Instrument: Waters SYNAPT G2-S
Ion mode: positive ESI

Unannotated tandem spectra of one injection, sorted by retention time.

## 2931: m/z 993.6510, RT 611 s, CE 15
957.280 | 100
982.434 | 83
983.018 | 75
313.856 | 63
990.602 | 61
937.644 | 57
918.202 | 56
850.280 | 53
977.399 | 51
955.157 | 51
938.318 | 50
854.267 | 50
912.860 | 47
990.347 | 47
785.108 | 46
991.930 | 46
856.154 | 45
993.655 | 43
314.891 | 42
742.273 | 42
962.314 | 41
616.555 | 38
898.769 | 36
991.819 | 36
834.437 | 34
673.521 | 32
687.489 | 32
686.006 | 31
790.420 | 30
867.378 | 30
869.306 | 30
890.756 | 29
788.396 | 28
881.077 | 28
381.200 | 28
954.587 | 27

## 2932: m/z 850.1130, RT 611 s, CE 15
315.236 | 100
638.230 | 23
129.104 | 22
706.502 | 22
835.220 | 21
640.320 | 21
824.216 | 20
847.714 | 20
833.554 | 18
813.841 | 17
836.082 | 17
709.114 | 17
734.312 | 16
338.177 | 16
613.876 | 16
560.272 | 15
824.094 | 14
420.886 | 14
842.578 | 14
829.269 | 13
847.152 | 13
550.042 | 13
672.780 | 13
821.434 | 12
812.792 | 12
775.979 | 12
794.721 | 12
98.098 | 11
136.075 | 11
271.213 | 11
792.639 | 11
667.763 | 10
841.526 | 10
581.008 | 10
754.335 | 10
522.790 | 10

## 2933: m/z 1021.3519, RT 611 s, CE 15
894.881 | 100
969.562 | 85
997.578 | 60
1000.169 | 56
935.821 | 54
996.494 | 52
751.957 | 51
943.487 | 51
991.833 | 51
768.531 | 51
1015.698 | 50
833.291 | 49
998.628 | 45
843.206 | 44
765.889 | 40
804.071 | 37
996.695 | 37
965.080 | 35
984.848 | 34
834.551 | 34
871.642 | 34
940.774 | 34
871.556 | 33
867.600 | 32
776.899 | 31
723.401 | 31
1013.589 | 30
804.714 | 30
850.623 | 29
637.823 | 28
919.815 | 27
1004.965 | 27
1010.647 | 27
1017.427 | 27
574.630 | 26
882.831 | 26

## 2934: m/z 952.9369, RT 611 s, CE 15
911.976 | 100
872.950 | 98
873.447 | 96
668.737 | 87
888.945 | 82
732.998 | 80
928.490 | 79
866.461 | 79
735.173 | 76
841.074 | 70
950.183 | 68
874.829 | 68
938.127 | 65
830.297 | 60
888.083 | 58
932.815 | 57
130.066 | 52
890.710 | 52
946.504 | 50
790.914 | 47
883.357 | 46
944.856 | 46
301.308 | 43
321.108 | 43
918.803 | 42
863.880 | 41
950.024 | 41
852.339 | 40
950.596 | 38
926.293 | 37
929.035 | 36
216.026 | 35
698.606 | 35
889.462 | 35
670.405 | 34
876.736 | 34

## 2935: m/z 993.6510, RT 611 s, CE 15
990.625 | 100
664.570 | 87
938.954 | 75
911.051 | 63
951.484 | 60
668.363 | 57
977.868 | 56
859.661 | 53
921.961 | 52
959.478 | 49
717.066 | 48
964.912 | 47
947.468 | 46
956.184 | 46
947.179 | 45
935.990 | 43
954.158 | 42
983.707 | 38
980.866 | 38
937.181 | 37
760.410 | 36
910.865 | 35
819.180 | 34
807.724 | 33
832.767 | 33
301.152 | 33
826.466 | 31
989.488 | 31
667.348 | 31
952.518 | 30
646.385 | 30
659.112 | 30
936.263 | 30
822.907 | 30
722.256 | 29
938.649 | 29

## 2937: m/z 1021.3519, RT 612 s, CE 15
968.466 | 100
1018.367 | 70
1008.828 | 66
192.059 | 63
744.784 | 52
876.366 | 37
745.051 | 33
1014.326 | 27
668.833 | 25
975.174 | 25
886.104 | 23
912.331 | 22
996.479 | 22
971.677 | 21
989.590 | 21
792.198 | 20
935.129 | 20
1019.506 | 19
807.840 | 19
939.008 | 19
911.090 | 18
788.622 | 17
665.380 | 17
1017.381 | 17
767.104 | 17
673.348 | 16
798.407 | 16
809.552 | 16
704.348 | 15
931.586 | 15
84.081 | 15
755.719 | 15
216.099 | 15
877.579 | 14
820.047 | 14
961.943 | 14

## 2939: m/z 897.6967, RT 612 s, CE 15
134.890 | 100
842.985 | 96
848.248 | 71
880.740 | 69
845.052 | 64
856.428 | 60
862.856 | 59
843.065 | 50
860.238 | 43
892.630 | 41
816.846 | 41
893.964 | 38
892.902 | 37
894.965 | 37
886.265 | 36
832.353 | 33
59.993 | 32
606.664 | 32
808.913 | 32
878.022 | 31
861.372 | 31
866.209 | 29
426.709 | 29
837.420 | 28
862.997 | 27
891.817 | 26
825.382 | 26
894.894 | 25
200.080 | 24
882.326 | 24
881.481 | 23
887.893 | 23
858.506 | 21
893.744 | 21
881.244 | 21
282.810 | 21

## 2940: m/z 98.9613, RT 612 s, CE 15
63.517 | 100

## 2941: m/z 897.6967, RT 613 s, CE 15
255.051 | 100
181.050 | 56
803.527 | 27
707.767 | 25
777.395 | 24
606.012 | 23
832.743 | 23
877.257 | 22
580.289 | 19
853.311 | 19
847.482 | 18
787.643 | 17
765.215 | 17
812.340 | 16
136.075 | 16
845.132 | 15
894.574 | 15
878.416 | 15
889.604 | 15
871.352 | 14
558.313 | 14
891.039 | 13
770.166 | 13
785.817 | 13
838.034 | 12
808.362 | 12
540.518 | 12
674.318 | 12
566.789 | 12
823.444 | 11
867.104 | 10
120.079 | 10
776.221 | 10
825.561 | 9
858.872 | 9
858.603 | 9

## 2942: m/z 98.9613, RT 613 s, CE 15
62.248 | 100

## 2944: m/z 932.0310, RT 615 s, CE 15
891.787 | 100
929.582 | 96
803.061 | 74
917.547 | 74
869.348 | 73
814.425 | 70
875.931 | 68
884.827 | 68
853.548 | 66
834.692 | 61
874.114 | 60
910.832 | 56
160.879 | 56
896.387 | 51
870.292 | 51
82.959 | 46
912.918 | 46
876.331 | 45
816.832 | 43
896.119 | 40
838.949 | 39
907.774 | 39
839.584 | 37
863.619 | 37
61.898 | 37
356.081 | 36
874.684 | 36
889.297 | 36
850.746 | 34
867.491 | 34
886.123 | 32
918.710 | 29
918.234 | 29
604.996 | 29
913.583 | 28
111.937 | 27

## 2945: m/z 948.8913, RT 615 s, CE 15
943.135 | 100
750.388 | 85
894.075 | 64
846.479 | 63
866.416 | 55
928.363 | 52
860.268 | 50
922.897 | 50
850.226 | 48
766.618 | 46
918.202 | 44
919.531 | 43
740.003 | 42
657.262 | 41
935.029 | 39
944.850 | 36
885.876 | 35
809.819 | 34
899.084 | 33
827.060 | 32
917.884 | 29
934.901 | 28
923.654 | 27
946.874 | 26
853.030 | 25
869.774 | 25
397.243 | 25
726.038 | 25
774.013 | 25
859.336 | 25
871.112 | 25
729.899 | 24
936.716 | 24
936.913 | 24
917.313 | 24
674.330 | 23

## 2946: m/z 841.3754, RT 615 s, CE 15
824.140 | 100
727.387 | 67
767.520 | 49
185.868 | 48
353.319 | 46
810.684 | 40
717.759 | 40
806.941 | 37
598.319 | 37
815.935 | 36
153.908 | 35
129.103 | 34
769.401 | 30
829.673 | 30
769.676 | 28
813.088 | 27
640.353 | 26
562.659 | 25
766.753 | 25
544.579 | 25
660.226 | 24
722.846 | 24
687.043 | 24
824.539 | 23
827.629 | 23
637.392 | 22
259.877 | 20
782.782 | 20
786.269 | 20
579.456 | 19
660.373 | 19
699.242 | 19
742.377 | 19
806.111 | 18
579.555 | 18
673.432 | 18

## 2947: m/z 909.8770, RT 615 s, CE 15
906.853 | 100
290.309 | 79
136.075 | 76
889.273 | 74
745.232 | 70
872.394 | 67
793.125 | 66
868.964 | 63
726.010 | 61
845.441 | 61
854.382 | 60
838.579 | 57
812.698 | 55
120.081 | 54
854.586 | 53
689.881 | 53
906.003 | 51
792.436 | 48
835.899 | 47
842.535 | 45
810.932 | 44
791.581 | 44
792.110 | 44
841.906 | 42
735.168 | 41
771.588 | 40
810.204 | 39
826.598 | 39
846.243 | 38
873.839 | 38
795.854 | 37
896.065 | 35
741.387 | 32
903.103 | 32
904.400 | 30
614.966 | 29

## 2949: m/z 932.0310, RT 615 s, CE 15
197.937 | 100
242.206 | 83
760.398 | 76
903.818 | 75
914.083 | 72
233.991 | 64
747.136 | 63
801.906 | 54
929.875 | 46
878.262 | 45
902.757 | 45
665.254 | 43
738.635 | 43
924.288 | 41
599.820 | 40
920.827 | 37
897.447 | 36
887.745 | 35
894.329 | 33
922.815 | 32
731.233 | 31
689.627 | 31
745.358 | 30
869.413 | 29
676.340 | 29
215.137 | 28
575.103 | 28
872.352 | 27
883.018 | 27
345.683 | 27
758.557 | 27
826.923 | 27
908.113 | 27
815.890 | 26
167.111 | 25
822.640 | 25

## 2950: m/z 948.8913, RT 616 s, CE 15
931.989 | 100
778.268 | 81
885.693 | 68
905.152 | 66
909.158 | 60
747.017 | 50
898.892 | 46
793.734 | 43
908.862 | 41
735.965 | 40
763.962 | 40
86.096 | 39
893.430 | 36
812.904 | 34
747.691 | 32
747.005 | 31
769.742 | 31
780.416 | 31
734.555 | 30
791.113 | 30
886.678 | 30
846.218 | 29
735.705 | 29
935.867 | 29
523.503 | 28
519.261 | 26
833.723 | 25
796.183 | 25
83.998 | 25
487.222 | 25
801.066 | 25
802.920 | 24
78.083 | 24
424.199 | 24
770.005 | 24
849.427 | 24

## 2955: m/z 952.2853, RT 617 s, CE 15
858.408 | 100
834.193 | 92
926.405 | 87
841.204 | 79
802.094 | 76
887.033 | 74
904.235 | 72
142.081 | 70
894.271 | 70
927.005 | 68
309.756 | 63
894.077 | 63
949.044 | 59
863.137 | 52
178.000 | 50
751.176 | 47
921.596 | 46
941.547 | 45
929.282 | 44
54.912 | 43
945.706 | 42
858.157 | 41
950.509 | 40
136.076 | 40
866.235 | 39
915.182 | 39
85.895 | 38
909.033 | 38
942.369 | 38
926.512 | 38
879.174 | 37
101.874 | 36
901.582 | 36
906.359 | 35
923.809 | 34
830.305 | 33

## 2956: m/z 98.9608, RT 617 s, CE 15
95.774 | 100
81.774 | 32

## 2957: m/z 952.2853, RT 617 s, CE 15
450.425 | 100
873.554 | 59
844.530 | 54
918.308 | 50
949.943 | 36
909.685 | 26
920.701 | 25
863.548 | 25
802.391 | 25
880.458 | 23
931.102 | 23
936.925 | 22
841.214 | 22
892.483 | 21
816.206 | 20
916.351 | 19
885.054 | 18
758.347 | 18
887.508 | 17
918.911 | 17
673.833 | 16
825.984 | 16
835.058 | 16
778.108 | 16
947.462 | 16
824.693 | 16
884.197 | 16
798.218 | 15
451.936 | 15
841.045 | 15
471.017 | 14
913.143 | 14
943.847 | 14
949.347 | 14
924.808 | 14
765.822 | 14

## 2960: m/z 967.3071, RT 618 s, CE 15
876.584 | 100
879.444 | 93
875.274 | 84
883.479 | 83
317.313 | 82
898.264 | 82
930.189 | 81
922.323 | 79
831.668 | 77
874.741 | 76
827.819 | 75
855.372 | 72
927.790 | 72
893.217 | 70
861.340 | 68
938.475 | 68
889.677 | 67
813.227 | 66
914.107 | 60
894.094 | 58
889.261 | 55
897.361 | 55
866.045 | 54
951.841 | 53
875.162 | 49
913.718 | 47
804.484 | 47
955.673 | 47
68.963 | 45
870.888 | 44
151.930 | 43
858.308 | 41
76.909 | 38
917.845 | 38
843.677 | 37
953.169 | 36

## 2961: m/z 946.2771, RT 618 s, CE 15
886.884 | 100
740.705 | 81
897.144 | 77
554.620 | 76
692.882 | 69
854.177 | 64
844.528 | 60
929.579 | 58
691.547 | 57
800.287 | 57
755.127 | 56
837.126 | 55
858.181 | 52
711.571 | 50
848.724 | 49
779.863 | 48
881.621 | 48
705.363 | 47
939.042 | 47
924.315 | 41
929.333 | 38
933.009 | 37
925.189 | 37
938.322 | 35
831.929 | 34
920.479 | 33
609.348 | 33
942.152 | 32
902.084 | 32
789.306 | 32
941.440 | 32
683.779 | 31
867.053 | 30
667.810 | 29
868.735 | 28
871.180 | 28

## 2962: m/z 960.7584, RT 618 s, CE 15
939.453 | 100
131.852 | 94
888.884 | 35
889.828 | 32
903.833 | 31
887.085 | 25
939.607 | 24
160.191 | 20
836.223 | 19
928.076 | 19
942.162 | 18
930.786 | 18
720.058 | 17
707.081 | 16
826.479 | 15
823.933 | 15
943.851 | 14
874.290 | 14
873.731 | 13
585.332 | 13
921.000 | 13
855.443 | 13
749.153 | 12
781.926 | 11
793.608 | 11
753.889 | 11
861.440 | 10
496.274 | 10
695.619 | 10
827.088 | 10
955.158 | 10
577.810 | 10
873.384 | 9
738.054 | 9
886.556 | 9
237.136 | 9

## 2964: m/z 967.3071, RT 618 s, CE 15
905.309 | 100
835.267 | 38
877.958 | 36
777.823 | 34
837.581 | 30
829.063 | 29
831.752 | 29
887.570 | 27
871.388 | 25
942.491 | 22
945.475 | 22
832.433 | 21
743.378 | 20
876.566 | 19
953.763 | 19
787.957 | 18
873.681 | 18
159.090 | 18
922.857 | 18
861.076 | 17
896.614 | 17
934.536 | 17
863.834 | 16
886.824 | 16
666.701 | 16
773.731 | 15
323.167 | 15
800.390 | 15
72.077 | 15
275.113 | 15
962.168 | 15
158.095 | 14
810.272 | 14
771.273 | 14
495.266 | 13
84.083 | 13

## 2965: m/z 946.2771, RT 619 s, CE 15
787.270 | 100
845.729 | 100
906.135 | 80
844.807 | 78
869.962 | 72
915.614 | 71
930.467 | 61
944.497 | 57
928.464 | 54
900.209 | 45
842.437 | 41
859.492 | 41
129.106 | 40
441.893 | 40
562.977 | 40
721.323 | 39
786.011 | 39
870.777 | 39
673.883 | 38
361.234 | 38
863.770 | 38
799.403 | 37
922.127 | 36
942.374 | 36
917.741 | 35
614.776 | 32
871.158 | 32
786.913 | 32
696.418 | 31
746.198 | 31
757.407 | 31
440.165 | 30
491.719 | 30
905.962 | 30
575.649 | 29
367.044 | 29

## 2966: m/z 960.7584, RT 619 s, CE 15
857.899 | 100
888.328 | 68
882.112 | 62
915.202 | 62
635.586 | 56
777.994 | 51
877.244 | 51
926.962 | 47
786.733 | 44
887.489 | 43
832.779 | 41
939.839 | 39
901.342 | 37
797.359 | 35
655.721 | 34
908.618 | 34
688.355 | 33
860.128 | 33
667.627 | 32
921.915 | 32
763.130 | 32
828.908 | 32
681.845 | 30
873.523 | 30
856.923 | 29
496.225 | 29
874.586 | 29
661.505 | 28
729.876 | 28
879.097 | 28
129.099 | 28
844.481 | 28
173.126 | 27
367.121 | 27
510.165 | 27
938.129 | 27

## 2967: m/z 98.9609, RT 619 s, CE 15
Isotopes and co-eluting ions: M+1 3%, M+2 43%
97.737 | 100

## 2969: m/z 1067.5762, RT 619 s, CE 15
1043.187 | 100
928.734 | 95
1057.132 | 90
1015.405 | 88
1024.274 | 72
937.309 | 71
936.012 | 59
303.151 | 56
809.128 | 42
1036.106 | 42
1026.738 | 42
1012.492 | 41
1054.114 | 40
994.614 | 39
237.786 | 39
1038.118 | 39
977.337 | 38
508.505 | 38
952.015 | 38
1017.336 | 37
57.892 | 36
989.558 | 36
903.760 | 36
945.917 | 36
990.188 | 35
190.865 | 35
958.840 | 35
936.980 | 34
1035.347 | 34
980.043 | 34
1023.061 | 34
994.433 | 33
62.007 | 33
869.811 | 33
1010.920 | 32
1052.210 | 31

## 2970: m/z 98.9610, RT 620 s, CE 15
59.409 | 100

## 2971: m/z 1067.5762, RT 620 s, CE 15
990.715 | 100
696.989 | 58
815.528 | 50
1065.455 | 46
1065.478 | 45
1006.193 | 42
937.763 | 41
828.881 | 37
1061.492 | 34
1010.661 | 32
966.601 | 30
1065.572 | 27
543.890 | 27
819.594 | 27
1034.546 | 26
497.073 | 26
916.657 | 25
752.661 | 24
1047.493 | 23
987.666 | 23
982.382 | 22
661.730 | 22
341.104 | 22
838.700 | 21
952.899 | 21
1064.065 | 21
578.325 | 21
1019.452 | 21
992.145 | 20
1018.228 | 20
738.139 | 19
981.119 | 19
509.734 | 19
958.716 | 19
670.733 | 18
965.147 | 16

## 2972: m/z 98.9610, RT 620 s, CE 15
83.169 | 100

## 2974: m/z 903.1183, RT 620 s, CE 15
428.478 | 100
888.498 | 89
891.121 | 69
887.004 | 68
148.948 | 67
882.706 | 63
748.498 | 55
868.688 | 52
853.615 | 50
900.814 | 44
866.727 | 43
862.528 | 42
892.274 | 38
883.554 | 37
889.278 | 33
876.532 | 30
52.943 | 27
860.582 | 27
886.611 | 27
886.058 | 25
58.074 | 24
844.998 | 24
60.037 | 24
370.689 | 22
51.900 | 21
88.075 | 20
828.021 | 20
836.398 | 20
840.885 | 19
93.860 | 19
898.274 | 19
272.838 | 19
881.639 | 18
894.731 | 18
587.771 | 18
702.099 | 18

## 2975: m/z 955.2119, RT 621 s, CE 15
951.648 | 100
849.683 | 97
838.661 | 73
833.581 | 68
951.386 | 62
903.304 | 61
842.861 | 60
951.211 | 60
883.579 | 54
933.619 | 49
823.025 | 46
785.175 | 44
837.261 | 44
629.489 | 44
705.346 | 41
855.149 | 41
880.672 | 41
939.474 | 40
883.021 | 38
885.647 | 37
948.411 | 36
929.618 | 34
952.642 | 34
723.185 | 33
237.160 | 32
881.122 | 32
880.451 | 31
776.708 | 31
896.160 | 31
904.424 | 31
720.849 | 30
887.984 | 30
341.145 | 30
887.176 | 29
789.791 | 29
807.591 | 28

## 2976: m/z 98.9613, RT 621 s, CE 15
80.440 | 100

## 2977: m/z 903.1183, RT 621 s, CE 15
442.000 | 100
782.845 | 88
73.939 | 73
820.686 | 70
819.338 | 61
760.872 | 50
879.851 | 44
880.789 | 44
703.728 | 42
883.216 | 42
527.886 | 40
786.644 | 36
644.188 | 35
890.910 | 35
841.488 | 33
641.340 | 32
595.325 | 31
768.390 | 31
832.774 | 30
863.786 | 30
634.047 | 29
842.834 | 28
856.165 | 27
749.756 | 27
159.076 | 26
855.809 | 26
893.601 | 26
571.774 | 23
822.019 | 23
809.262 | 22
806.354 | 22
862.745 | 22
544.228 | 21
692.324 | 21
739.872 | 20
768.132 | 20

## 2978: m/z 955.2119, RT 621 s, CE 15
362.032 | 100
947.905 | 24
890.134 | 24
828.271 | 23
930.268 | 22
869.927 | 19
832.824 | 17
129.100 | 16
948.338 | 15
925.156 | 14
829.273 | 10
926.479 | 10
70.065 | 10
689.420 | 10
739.087 | 10
745.130 | 9
933.328 | 9
877.445 | 9
394.686 | 9
628.389 | 9
339.107 | 9
628.026 | 9
877.503 | 9
832.748 | 8
519.274 | 8
879.585 | 8
791.111 | 8
855.399 | 7
755.483 | 7
796.717 | 7
902.887 | 7
912.826 | 7
666.318 | 7
587.794 | 6
949.809 | 6
764.746 | 6

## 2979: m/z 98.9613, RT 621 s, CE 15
62.507 | 100
69.545 | 59

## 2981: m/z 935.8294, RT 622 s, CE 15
882.095 | 100
790.342 | 85
925.974 | 69
903.277 | 66
912.100 | 53
892.091 | 50
879.413 | 50
918.817 | 46
908.395 | 45
459.498 | 44
832.888 | 44
737.717 | 42
842.682 | 42
570.018 | 41
901.934 | 37
904.939 | 34
844.951 | 34
738.647 | 31
879.853 | 31
920.747 | 31
904.387 | 30
856.767 | 29
821.075 | 28
900.178 | 28
792.312 | 28
925.103 | 27
910.196 | 26
931.922 | 24
908.769 | 24
179.871 | 24
884.480 | 23
909.764 | 22
912.547 | 22
837.043 | 21
919.541 | 21
749.731 | 20

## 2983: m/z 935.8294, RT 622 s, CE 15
720.862 | 100
697.323 | 71
853.354 | 68
150.169 | 56
877.648 | 55
924.924 | 53
311.865 | 45
649.508 | 42
826.137 | 38
844.809 | 37
875.976 | 33
871.153 | 33
844.825 | 32
844.037 | 32
911.495 | 32
822.454 | 31
756.602 | 30
246.902 | 30
862.411 | 29
782.103 | 28
796.568 | 28
514.616 | 28
852.586 | 27
884.255 | 27
854.241 | 27
693.514 | 27
909.290 | 27
255.730 | 27
872.350 | 26
679.335 | 24
818.902 | 24
882.495 | 24
654.345 | 23
885.797 | 22
171.151 | 21
933.439 | 21

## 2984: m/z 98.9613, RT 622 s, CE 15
84.254 | 100

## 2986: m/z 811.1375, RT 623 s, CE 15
707.955 | 100
84.059 | 79
131.145 | 57
94.035 | 57
56.973 | 47
109.050 | 45
181.973 | 45
218.777 | 45
676.230 | 35
498.081 | 34
780.417 | 30
79.077 | 30
291.872 | 30
378.770 | 29
788.030 | 28
779.006 | 27
311.060 | 26
775.575 | 25
772.896 | 25
63.095 | 24
78.967 | 24
79.031 | 23
759.462 | 23
141.933 | 22
86.892 | 20
161.867 | 20
110.056 | 19
589.293 | 19
616.173 | 19
756.589 | 18
788.122 | 18
118.847 | 18
54.991 | 17
237.919 | 17
96.034 | 17
184.071 | 17
